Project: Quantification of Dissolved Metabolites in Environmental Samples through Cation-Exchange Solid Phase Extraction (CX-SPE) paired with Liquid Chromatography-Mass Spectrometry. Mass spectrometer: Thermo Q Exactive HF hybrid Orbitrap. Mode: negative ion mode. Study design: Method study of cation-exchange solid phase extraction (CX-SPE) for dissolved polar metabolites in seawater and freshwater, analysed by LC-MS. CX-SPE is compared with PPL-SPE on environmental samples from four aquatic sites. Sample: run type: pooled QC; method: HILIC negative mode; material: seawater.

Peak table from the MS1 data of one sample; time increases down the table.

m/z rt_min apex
78.966 9.88 2.0e5
167.053 9.88 1.4e5
107.037 9.88 5.8e4
138.981 9.89 4.2e4
61.116 9.91 1.6e5
237.090 9.91 5.4e4
218.068 9.91 3.4e4
66.009 9.92 2.6e5
124.051 9.92 2.2e5
108.019 9.92 1.7e5
146.072 9.92 1.5e5
135.067 9.92 1.3e5
216.089 9.92 1.1e5
146.035 9.92 1.0e5
200.094 9.92 9.9e4
203.093 9.92 9.5e4
165.078 9.92 9.4e4
133.040 9.92 9.1e4
87.019 9.92 8.4e4
174.078 9.92 7.5e4
158.072 9.92 7.1e4
98.035 9.92 6.6e4
230.105 9.92 5.8e4
61.011 9.92 5.6e4
94.004 9.92 5.6e4
212.018 9.92 5.4e4
122.072 9.92 5.0e4
199.074 9.92 4.6e4
132.039 9.92 4.2e4
176.057 9.92 4.1e4
125.071 9.92 4.1e4
240.089 9.92 3.6e4
180.078 9.92 3.4e4
87.044 9.94 2.1e5
138.067 9.94 2.1e5
198.078 9.94 2.0e5
172.062 9.94 1.7e5
202.073 9.94 1.3e5
210.079 9.94 1.0e5
164.082 9.94 7.9e4
84.027 9.94 6.0e4
188.094 9.94 5.9e4
94.963 9.94 5.1e4
148.062 9.94 4.9e4
123.067 9.94 4.4e4
262.094 9.94 4.0e4
201.089 9.94 3.9e4
227.105 9.94 3.6e4
272.019 9.95 1.6e5
63.991 9.95 3.4e4
167.053 9.97 1.0e5
84.019 9.97 9.0e4
191.057 9.97 8.0e4
162.078 9.97 7.4e4
227.154 9.97 5.1e4
241.085 9.97 4.3e4
228.070 9.97 4.1e4
123.030 9.97 4.0e4
135.039 9.97 3.5e4
61.027 9.99 6.8e4
78.918 9.99 3.8e4
174.067 10.00 8.1e4
158.047 10.00 6.2e4
162.030 10.00 4.7e4
243.100 10.00 4.5e4
132.020 10.00 4.4e4
255.101 10.00 4.1e4
172.071 10.00 3.9e4
214.082 10.02 1.4e5
176.046 10.02 3.5e4
395.091 10.02 3.3e4
108.045 10.03 3.5e4
152.035 10.03 3.4e4
239.115 10.05 1.1e5
227.155 10.05 4.5e4
136.942 10.06 3.6e4
339.905 10.10 6.5e4
156.996 10.13 4.4e4
253.093 10.14 1.4e5
124.006 10.14 3.8e4
141.030 10.14 3.3e4
61.017 10.16 1.1e5
162.030 10.17 4.3e4
61.009 10.17 4.3e4
127.039 10.17 3.4e4
173.083 10.19 1.7e5
115.050 10.19 3.3e4
176.994 10.21 2.3e5
118.050 10.21 1.4e5
135.029 10.21 1.2e5
289.070 10.21 7.3e4
94.963 10.21 5.4e4
154.087 10.21 4.2e4
61.027 10.22 5.7e4
177.992 10.22 3.7e4
155.036 10.24 4.8e4
134.046 10.24 3.8e4
61.116 10.25 1.5e5
61.010 10.25 4.2e4
210.004 10.27 7.9e4
537.214 10.27 4.6e4
74.961 10.27 4.3e4
257.240 10.27 3.4e4
166.014 10.28 7.6e4
207.030 10.28 5.7e4
157.012 10.28 3.3e4
114.019 10.30 1.3e5
100.039 10.30 1.0e5
203.056 10.30 8.0e4
117.018 10.32 1.7e5
92.033 10.33 4.8e4
212.131 10.33 4.8e4
91.039 10.33 3.4e4
145.983 10.33 3.4e4
214.082 10.35 1.5e5
177.981 10.35 1.1e5
344.041 10.35 8.9e4
158.035 10.35 4.6e4
137.046 10.35 4.4e4
123.067 10.35 4.1e4
258.922 10.35 3.5e4
193.035 10.35 3.5e4
130.028 10.37 5.0e4
108.032 10.37 3.4e4
79.956 10.38 1.9e5
201.077 10.38 1.2e5
114.019 10.38 1.2e5
125.899 10.38 9.0e4
122.024 10.38 3.7e4
127.025 10.40 4.5e4
199.062 10.40 4.4e4
212.134 10.40 4.3e4
227.161 10.41 4.5e4
108.019 10.43 2.6e5
99.019 10.43 2.5e5
111.019 10.43 1.7e5
187.062 10.43 1.7e5
116.025 10.43 1.7e5
67.029 10.43 1.5e5
202.073 10.43 1.5e5
134.072 10.43 1.4e5
69.008 10.43 1.4e5
183.067 10.43 1.2e5
76.003 10.43 1.2e5
216.089 10.43 1.2e5
152.046 10.43 1.1e5
76.987 10.43 1.1e5
161.083 10.43 1.0e5
150.030 10.43 8.9e4
158.047 10.43 8.8e4
94.004 10.43 8.7e4
79.029 10.43 8.1e4
104.025 10.43 7.8e4
146.055 10.43 7.3e4
200.058 10.43 7.1e4
211.074 10.43 6.3e4
242.105 10.43 5.6e4
115.014 10.43 5.2e4
176.057 10.43 5.1e4
88.039 10.43 5.1e4
117.045 10.43 5.0e4
241.085 10.43 4.7e4
126.019 10.43 4.1e4
132.039 10.43 4.1e4
127.896 10.43 4.0e4
123.030 10.43 3.9e4
135.019 10.43 3.7e4
312.012 10.46 1.4e5
114.935 10.46 1.4e5
61.010 10.46 4.0e4
61.998 10.48 7.7e4
196.064 10.48 7.5e4
153.030 10.48 4.3e4
108.045 10.48 3.6e4
61.002 10.49 2.3e5
111.055 10.49 2.0e5
126.030 10.51 3.5e4
221.024 10.53 7.9e4
94.997 10.53 5.6e4
212.133 10.53 4.8e4
346.872 10.54 6.1e4
216.922 10.54 4.5e4
61.027 10.56 4.9e4
329.978 10.56 3.3e4
114.935 10.57 1.6e5
84.044 10.57 4.2e4
172.051 10.59 3.6e4
226.010 10.61 6.8e4
300.905 10.61 3.6e4
61.027 10.62 4.8e4
226.073 10.62 4.0e4
170.028 10.62 3.6e4
137.071 10.64 3.8e4
61.017 10.67 1.4e5
165.040 10.67 1.2e5
120.019 10.67 6.9e4
94.963 10.67 4.8e4
97.003 10.67 3.9e4
229.084 10.67 3.6e4
227.105 10.67 3.6e4
244.084 10.67 3.5e4
218.963 10.69 3.8e4
114.935 10.70 1.3e5
157.012 10.70 3.4e4
152.035 10.72 4.5e4
133.014 10.72 3.5e4
227.166 10.73 4.7e4
93.045 10.73 4.6e4
173.962 10.73 3.6e4
258.922 10.73 3.5e4
123.901 10.75 2.0e5
155.009 10.75 4.0e4
364.890 10.75 3.8e4
199.098 10.75 3.5e4
153.981 10.75 3.5e4
94.029 10.77 1.2e5
154.062 10.77 1.1e5
155.059 10.77 7.9e4
74.961 10.77 4.1e4
61.027 10.78 4.8e4
82.960 10.80 3.9e4
61.002 10.82 2.4e5
235.954 10.82 1.1e5
288.121 10.82 8.4e4
191.019 10.85 3.6e4
61.036 10.86 4.1e4
108.995 10.88 3.5e4
257.240 10.88 3.3e4
141.066 10.90 3.4e4
123.067 10.90 3.4e4
71.013 10.91 1.8e5
125.899 10.91 8.4e4
131.045 10.91 5.4e4
143.034 10.94 9.2e4
119.061 10.94 8.0e4
174.067 10.94 7.8e4
158.035 10.94 3.3e4
156.056 10.96 8.4e4
135.019 10.96 4.1e4
99.008 10.96 3.3e4
61.002 10.98 1.1e5
130.050 10.98 8.9e4
182.047 10.98 3.3e4
66.009 10.99 2.5e5
76.987 10.99 8.2e4
91.058 10.99 8.1e4
76.003 10.99 7.6e4
229.085 10.99 4.9e4
132.020 10.99 4.6e4
241.085 10.99 4.6e4
79.029 10.99 3.7e4
115.014 10.99 3.5e4
114.935 11.01 1.3e5
133.040 11.01 1.1e5
118.050 11.01 6.5e4
74.961 11.01 4.4e4
233.155 11.02 3.4e4
94.963 11.04 5.5e4
808.121 11.06 3.9e4
207.992 11.09 4.1e4
191.989 11.09 3.5e4
173.046 11.11 1.7e5
292.892 11.11 1.1e5
254.698 11.11 6.0e4
111.008 11.11 3.4e4
229.018 11.12 8.1e4
122.024 11.12 3.5e4
267.073 11.14 6.6e4
114.004 11.15 7.7e4
145.061 11.17 1.3e5
125.071 11.17 3.7e4
173.962 11.17 3.3e4
200.986 11.18 7.9e4
403.556 11.18 7.4e4
199.007 11.18 5.1e4
94.997 11.18 4.7e4
355.099 11.18 4.0e4
114.935 11.20 1.3e5
234.922 11.23 1.1e5
313.932 11.23 6.6e4
227.170 11.23 4.3e4
233.924 11.25 1.2e5
88.039 11.25 6.5e4
364.890 11.25 4.3e4
156.951 11.25 3.3e4
156.944 11.27 1.5e5
114.019 11.27 1.2e5
180.078 11.27 4.6e4
171.006 11.27 4.2e4
318.097 11.27 3.3e4
77.969 11.28 2.4e5
214.082 11.28 1.4e5
114.935 11.28 1.3e5
268.902 11.28 3.3e4
61.003 11.30 6.6e4
167.053 11.30 5.2e4
158.126 11.30 3.7e4
108.995 11.30 3.5e4
157.061 11.31 4.1e4
87.008 11.33 9.5e4
61.998 11.35 6.0e4
241.085 11.35 3.6e4
215.998 11.35 3.6e4
137.071 11.35 3.4e4
167.053 11.37 5.2e4
61.027 11.38 5.9e4
65.997 11.40 2.1e5
108.019 11.40 2.0e5
121.040 11.40 1.4e5
76.003 11.40 8.7e4
160.062 11.40 8.6e4
94.004 11.40 7.9e4
110.043 11.40 7.6e4
79.029 11.40 6.3e4
137.046 11.40 4.7e4
182.047 11.40 4.0e4
229.084 11.40 3.9e4
93.045 11.40 3.6e4
144.020 11.40 3.4e4
61.036 11.43 5.9e4
108.045 11.45 3.7e4
135.019 11.45 3.6e4
227.175 11.46 4.2e4
148.062 11.48 4.0e4
101.980 11.48 3.5e4
172.071 11.49 3.4e4
377.984 11.51 8.5e4
201.089 11.51 3.5e4
242.105 11.51 3.4e4
255.101 11.51 3.3e4
87.008 11.55 9.9e4
225.100 11.59 1.7e5
138.019 11.59 1.7e5
373.024 11.59 6.2e4
94.029 11.61 1.6e5
114.019 11.61 8.8e4
483.948 11.61 3.4e4
104.034 11.63 1.4e5
135.030 11.63 4.6e4
346.057 11.63 3.9e4
84.044 11.63 3.6e4
176.046 11.63 3.4e4
82.960 11.68 3.5e4
141.001 11.73 9.8e4
227.093 11.73 3.5e4
141.030 11.74 3.4e4
94.924 11.74 3.4e4
272.884 11.78 6.0e4
96.984 11.79 2.4e5
310.903 11.79 1.2e5
227.058 11.79 3.8e4
149.054 11.79 3.8e4
268.902 11.79 3.4e4
125.899 11.81 9.0e4
136.936 11.81 6.2e4
61.027 11.81 6.0e4
428.851 11.81 5.5e4
182.931 11.81 4.0e4
417.977 11.84 5.2e4
76.987 11.84 4.7e4
215.068 11.84 4.5e4
148.062 11.84 3.9e4
126.030 11.84 3.8e4
108.995 11.84 3.7e4
155.946 11.86 2.3e5
127.039 11.88 4.1e4
157.012 11.88 3.9e4
341.110 11.89 1.6e5
214.082 11.89 1.4e5
146.045 11.91 1.7e5
322.887 11.91 7.7e4
227.176 11.91 3.9e4
188.056 11.92 2.3e5
138.022 11.94 8.5e4
78.958 11.94 6.8e4
267.073 11.94 5.3e4
154.087 11.94 3.6e4
216.922 11.96 6.2e4
61.002 11.99 1.6e5
94.962 11.99 5.3e4
78.973 12.01 5.2e4
293.892 12.01 3.4e4
78.966 12.02 2.0e5
194.940 12.02 1.7e5
61.027 12.02 5.1e4
155.036 12.04 3.8e4
111.008 12.04 3.4e4
61.017 12.06 1.4e5
234.933 12.07 8.9e4
189.041 12.07 6.5e4
134.972 12.07 6.1e4
110.984 12.07 5.1e4
91.021 12.09 1.3e5
141.001 12.09 8.8e4
256.915 12.09 5.3e4
94.962 12.09 4.3e4
61.998 12.11 6.9e4
406.869 12.11 4.4e4
227.093 12.11 3.5e4
116.928 12.12 2.7e5
